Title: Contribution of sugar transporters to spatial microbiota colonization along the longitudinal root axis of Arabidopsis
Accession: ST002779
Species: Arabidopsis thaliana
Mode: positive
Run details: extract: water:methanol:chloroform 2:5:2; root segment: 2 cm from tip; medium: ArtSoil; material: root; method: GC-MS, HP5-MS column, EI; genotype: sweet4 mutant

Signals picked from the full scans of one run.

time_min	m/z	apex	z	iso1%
9.60	113.1	3.4e3	-	-
9.60	84.0	3.4e3	-	-
9.60	262.1	3.3e3	1	30
9.60	143.0	3.0e3	-	-
9.60	128.0	2.8e3	-	-
9.60	162.0	2.6e3	-	-
9.60	176.0	2.2e3	-	-
9.60	90.0	1.6e3	-	-
9.60	115.0	1.5e4	-	-
9.60	174.0	1.3e4	-	-
9.60	163.1	1.1e4	-	-
9.60	191.1	1.0e4	1	23
9.60	172.1	1.0e4	-	-
9.60	102.0	9.1e3	-	-
9.60	86.0	6.9e3	-	-
9.60	118.0	6.6e3	-	-
9.60	144.0	6.6e3	-	-
9.60	89.0	6.4e3	-	-
9.60	70.0	6.2e3	-	-
9.60	158.0	6.2e3	-	-
9.60	135.0	5.4e3	1	18
9.60	88.1	5.1e3	-	-
9.60	175.0	4.9e3	-	-
9.60	87.0	4.8e3	-	-
9.60	173.0	3.9e3	-	-
9.60	61.0	3.8e3	-	-
9.60	159.1	3.6e3	-	-
9.60	129.0	3.4e3	-	-
9.60	160.0	2.9e3	-	-
9.60	231.1	2.7e3	-	-
9.60	164.0	2.5e3	-	-
9.60	98.0	2.3e3	-	-
9.60	145.0	2.2e3	-	-
9.60	223.0	2.0e3	1	16
9.60	291.1	1.9e3	-	-
9.60	161.0	1.7e3	-	-
9.61	85.1	4.8e3	-	-
9.61	260.1	2.0e3	1	27
9.64	230.1	4.0e3	1	23
9.64	281.0	2.0e3	-	-
9.64	154.0	1.8e3	-	-
9.65	221.0	3.6e3	1	27
9.65	215.1	1.6e3	-	-
9.67	129.0	4.3e3	-	-
9.72	202.0	3.1e3	-	-
9.72	243.0	2.2e3	1	14
9.72	215.1	1.7e3	-	-
9.72	100.0	2.3e3	-	-
9.72	102.0	2.1e3	-	-
9.76	247.0	1.9e3	-	-
9.77	143.0	2.6e3	-	-
9.77	306.1	3.1e3	-	-
9.77	234.1	1.9e3	-	-
9.77	233.1	1.9e3	-	-
9.79	136.0	1.8e3	1	18
9.80	95.1	2.0e3	-	-
9.80	240.0	3.2e3	1	26
9.81	281.0	3.4e3	1	30
9.81	266.9	2.2e3	-	-
9.81	355.0	2.1e3	-	-
9.82	221.1	1.2e4	1	21
9.82	203.0	9.5e3	1	22
9.82	91.0	3.0e3	-	-
9.82	175.0	2.8e3	-	-
9.82	218.1	2.7e3	-	-
9.82	133.0	1.1e4	-	-
9.82	245.1	9.5e3	1	24
9.82	144.1	5.9e3	-	-
9.82	101.0	5.2e3	-	-
9.82	217.1	5.0e3	-	-
9.82	335.1	4.9e3	1	35
9.82	115.0	3.2e3	-	-
9.82	150.0	2.9e3	-	-
9.82	191.0	2.3e3	-	-
9.82	291.1	1.9e3	1	34
9.82	150.9	1.6e3	-	-
9.83	219.1	2.7e3	-	-
9.83	145.1	1.4e4	-	-
9.83	303.1	2.4e3	1	22
9.83	111.1	4.8e3	-	-
9.83	275.1	1.7e3	-	-
9.90	230.1	6.8e3	-	-
9.90	115.0	6.0e3	-	-
9.90	159.0	4.5e3	-	-
9.90	186.1	4.0e3	-	-
9.90	116.0	4.0e3	-	-
9.90	205.0	3.6e3	-	-
9.90	160.0	3.5e3	-	-
9.90	231.0	3.0e3	-	-
9.90	163.0	2.4e3	-	-
9.90	144.0	2.2e3	-	-
9.90	248.1	2.2e3	-	-
9.90	190.0	2.1e3	-	-
9.90	189.0	1.6e3	-	-
9.90	145.0	1.5e3	-	-
9.90	132.0	1.2e4	-	-
9.90	204.0	9.0e3	-	-
9.90	114.1	8.5e3	-	-
9.90	191.1	7.4e3	1	23
9.90	146.1	5.2e3	-	-
